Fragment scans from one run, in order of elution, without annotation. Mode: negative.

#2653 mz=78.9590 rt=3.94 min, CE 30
50.1192: 14
50.4777: 13
59.2017: 13
62.8047: 13
63.7394: 13
63.8495: 13
68.6983: 13
78.9591: 100

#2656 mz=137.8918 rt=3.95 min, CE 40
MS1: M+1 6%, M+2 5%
100.9260: 5
137.8919: 100

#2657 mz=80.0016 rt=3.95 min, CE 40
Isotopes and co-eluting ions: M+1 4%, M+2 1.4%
60.5779: 2
67.3997: 2
72.0331: 2
80.0016: 100

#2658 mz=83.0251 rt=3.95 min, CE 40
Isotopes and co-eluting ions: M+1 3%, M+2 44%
68.0018: 14
83.0252: 100

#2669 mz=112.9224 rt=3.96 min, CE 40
68.9958: 100
85.0297: 5
112.9224: 25

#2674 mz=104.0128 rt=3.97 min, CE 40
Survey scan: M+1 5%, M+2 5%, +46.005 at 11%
61.2966: 5
77.7410: 4
78.2595: 5
83.9921: 4
87.2908: 5
104.0128: 100

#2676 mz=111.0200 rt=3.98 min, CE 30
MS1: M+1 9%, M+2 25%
78.9437: 8
111.0202: 100

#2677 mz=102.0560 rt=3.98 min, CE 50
52.9883: 82
54.3332: 100

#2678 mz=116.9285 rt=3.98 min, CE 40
66.0098: 6
74.0249: 25
90.0099: 33
100.9261: 100

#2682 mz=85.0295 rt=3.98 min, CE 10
84.9511: 13
84.9906: 79
85.0043: 100
85.0294: 10

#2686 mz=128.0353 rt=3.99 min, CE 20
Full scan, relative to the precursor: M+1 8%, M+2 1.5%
84.0456: 1
128.0354: 100

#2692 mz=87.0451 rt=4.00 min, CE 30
66.2229: 43
67.5439: 43
82.7725: 45
87.0449: 100

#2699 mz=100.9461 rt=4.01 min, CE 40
59.0138: 50
73.0293: 10
100.9460: 100

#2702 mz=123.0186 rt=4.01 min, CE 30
66.1531: 9
79.9574: 100
83.2590: 11
83.7864: 10
107.7010: 10

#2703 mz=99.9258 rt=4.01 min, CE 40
71.7365: 5
99.9258: 100

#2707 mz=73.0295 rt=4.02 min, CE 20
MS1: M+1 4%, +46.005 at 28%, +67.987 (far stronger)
57.7868: 100

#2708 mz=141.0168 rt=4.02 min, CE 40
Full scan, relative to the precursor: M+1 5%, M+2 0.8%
59.0138: 100
60.0172: 13
61.0180: 99

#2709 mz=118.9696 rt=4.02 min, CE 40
59.0139: 100
60.9753: 11
65.0144: 9
66.0098: 77
76.9701: 87
92.0129: 22
93.0211: 17
94.9809: 26
101.0067: 9
118.9697: 41

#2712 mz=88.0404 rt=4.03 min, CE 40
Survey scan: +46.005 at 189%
88.0403: 100

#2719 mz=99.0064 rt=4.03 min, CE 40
55.2646: 4
59.0138: 100
60.2638: 5
81.7725: 5

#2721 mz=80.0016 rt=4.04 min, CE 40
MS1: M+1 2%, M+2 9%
79.9574: 63
80.0017: 100

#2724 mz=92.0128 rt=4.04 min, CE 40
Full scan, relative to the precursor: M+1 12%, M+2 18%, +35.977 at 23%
65.0146: 60
66.0100: 100

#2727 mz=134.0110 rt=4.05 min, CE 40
66.0098: 66
93.0209: 9
98.8663: 5
107.0238: 30
107.0362: 27
134.0112: 100

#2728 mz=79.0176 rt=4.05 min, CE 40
79.0177: 100

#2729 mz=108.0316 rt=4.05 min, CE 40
56.2851: 14
62.4342: 15
66.0100: 87
67.8308: 14
68.5245: 17
75.4554: 17
77.7079: 15
108.0315: 100

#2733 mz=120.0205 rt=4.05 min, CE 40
66.0098: 12
93.0207: 100

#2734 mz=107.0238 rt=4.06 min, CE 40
66.0099: 87
107.0238: 100

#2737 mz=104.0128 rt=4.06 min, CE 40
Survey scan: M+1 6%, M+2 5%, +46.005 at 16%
87.3272: 5
104.0130: 100

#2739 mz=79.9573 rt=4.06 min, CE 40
57.4508: 2
72.5945: 2
79.9574: 100

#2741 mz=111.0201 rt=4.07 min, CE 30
74.1847: 33
80.4521: 30
111.0204: 100

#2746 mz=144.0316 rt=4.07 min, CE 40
57.9975: 6
59.0139: 31
60.0172: 34
60.9214: 6
61.0180: 30
61.9884: 100
62.0215: 40
74.0443: 5
144.0319: 36

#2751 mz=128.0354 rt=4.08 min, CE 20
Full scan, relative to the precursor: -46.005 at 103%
55.7349: 4
72.2228: 4
105.1963: 3
107.3838: 3
110.4850: 4
128.0354: 100

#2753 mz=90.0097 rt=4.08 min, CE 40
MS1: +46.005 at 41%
52.3059: 26
56.3933: 22
90.0101: 100

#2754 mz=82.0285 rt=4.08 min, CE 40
65.4405: 10
82.0285: 100

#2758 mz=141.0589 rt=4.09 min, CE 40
59.0139: 100

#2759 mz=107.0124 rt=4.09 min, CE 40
92.1289: 24
107.0129: 100

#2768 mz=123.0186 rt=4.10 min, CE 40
66.0097: 14
79.9576: 56
123.0192: 100

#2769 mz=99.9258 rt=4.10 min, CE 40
63.2359: 5
99.9259: 100

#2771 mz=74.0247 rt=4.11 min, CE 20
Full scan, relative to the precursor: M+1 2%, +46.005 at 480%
59.9358: 3
74.0248: 100

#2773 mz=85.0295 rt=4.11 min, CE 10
54.6701: 87
59.0383: 100
67.4256: 88
76.2567: 93

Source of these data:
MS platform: Thermo Orbitrap Exploris 120
This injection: run type: pooled QC; material: Colon; chromatography: HILIC; Atlantis Premier BEH Z-HILIC Column (2.1 × 100 mm, 1.7 μm)
Title: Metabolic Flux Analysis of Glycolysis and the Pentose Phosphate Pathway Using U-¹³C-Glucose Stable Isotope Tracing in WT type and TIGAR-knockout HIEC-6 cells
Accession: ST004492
